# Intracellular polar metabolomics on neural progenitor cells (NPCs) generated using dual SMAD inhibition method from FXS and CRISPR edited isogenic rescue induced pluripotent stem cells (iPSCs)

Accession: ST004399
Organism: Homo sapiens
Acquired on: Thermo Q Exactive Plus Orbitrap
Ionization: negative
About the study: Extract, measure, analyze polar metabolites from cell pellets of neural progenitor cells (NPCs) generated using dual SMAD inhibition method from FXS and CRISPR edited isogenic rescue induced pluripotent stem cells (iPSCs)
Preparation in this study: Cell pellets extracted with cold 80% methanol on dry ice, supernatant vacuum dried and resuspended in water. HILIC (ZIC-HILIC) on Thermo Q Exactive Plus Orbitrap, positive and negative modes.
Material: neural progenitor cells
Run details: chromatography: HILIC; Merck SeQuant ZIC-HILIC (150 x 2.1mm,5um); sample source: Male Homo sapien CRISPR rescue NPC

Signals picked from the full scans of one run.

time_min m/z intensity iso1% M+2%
9.12 108.038 1.6e5 - -
9.12 340.973 1.5e5 - -
9.12 156.056 1.3e5 - -
9.12 317.028 1.2e5 - -
9.12 137.939 1.1e5 - -
9.12 91.039 1.1e5 - -
9.12 400.959 1.1e5 - -
9.12 207.066 1.1e5 - -
9.12 153.055 1.1e5 - -
9.12 493.027 8.9e4 13 -
9.15 174.946 9.3e5 - -
9.15 71.012 8.5e5 - -
9.15 384.964 4.5e5 13 -
9.15 154.050 2.2e5 - -
9.15 402.974 1.5e5 11 -
9.15 113.054 1.5e5 - -
9.15 123.901 9.8e4 - -
9.15 247.967 9.8e4 - -
9.15 617.059 9.2e4 - -
9.15 190.050 9.2e4 - -
9.15 613.140 7.0e5 22 6
9.15 380.945 4.5e5 7 -
9.15 397.039 1.1e5 - -
9.15 377.013 9.3e4 - -
9.17 324.945 8.5e5 11 2
9.17 165.039 7.4e5 - -
9.17 228.957 7.2e5 2 4
9.17 96.976 6.6e5 - -
9.17 258.038 3.1e5 - -
9.17 401.057 2.2e5 9 -
9.17 440.912 2.2e5 12 -
9.17 460.086 1.8e5 16 -
9.17 419.068 1.6e5 14 -
9.17 136.990 1.4e5 - -
9.17 228.051 1.2e5 - -
9.17 416.966 1.1e5 - -
9.17 76.990 9.9e4 - -
9.17 476.075 2.4e5 16 -
9.17 427.054 1.0e5 - -
9.19 159.067 1.0e6 - -
9.19 120.055 1.0e6 - -
9.19 108.019 9.4e5 - -
9.19 186.078 9.2e5 - -
9.19 147.067 8.6e5 - -
9.19 130.040 8.5e5 - -
9.19 81.044 8.3e5 - -
9.19 150.066 8.0e5 - -
9.19 124.050 7.9e5 - -
9.19 90.008 7.8e5 - -
9.19 175.062 7.8e5 - -
9.19 93.008 7.5e5 - -
9.19 82.040 7.3e5 - -
9.19 110.035 7.2e5 - -
9.19 105.045 6.6e5 - -
9.19 149.045 6.1e5 - -
9.19 137.034 6.0e5 - -
9.19 95.024 6.0e5 - -
9.19 172.062 5.3e5 - -
9.19 125.034 5.2e5 - -
9.19 187.062 5.1e5 - -
9.19 173.046 5.0e5 - -
9.19 160.051 4.7e5 - -
9.19 86.023 4.6e5 - -
9.19 184.061 4.6e5 - -
9.19 189.077 4.5e5 - -
9.19 198.077 4.4e5 - -
9.19 144.056 4.1e5 - -
9.19 146.071 3.9e5 - -
9.19 214.073 3.3e5 - -
9.19 158.046 3.3e5 - -
9.19 139.050 3.0e5 - -
9.19 96.008 3.0e5 - -
9.19 133.040 2.9e5 - -
9.19 97.039 2.8e5 - -
9.19 185.082 2.7e5 - -
9.19 148.062 2.7e5 - -
9.19 123.019 2.6e5 - -
9.19 188.057 2.6e5 - -
9.19 213.089 2.6e5 - -
9.19 183.067 2.5e5 - -
9.19 151.050 2.5e5 - -
9.19 243.027 2.5e5 - -
9.19 176.057 2.5e5 - -
9.19 200.056 2.5e5 - -
9.19 113.034 2.5e5 - -
9.19 210.077 2.4e5 - -
9.19 200.093 2.2e5 - -
9.19 119.060 2.0e5 - -
9.19 199.061 1.9e5 - -
9.19 170.045 1.6e5 - -
9.19 176.046 1.6e5 - -
9.19 241.084 1.5e5 - -
9.19 169.050 1.3e5 - -
9.19 95.060 1.3e5 - -
9.19 242.104 1.3e5 - -
9.19 182.046 1.2e5 - -
9.19 194.905 1.2e5 - -
9.19 383.047 1.1e5 33 -
9.19 144.029 1.1e5 - -
9.19 232.084 1.1e5 - -
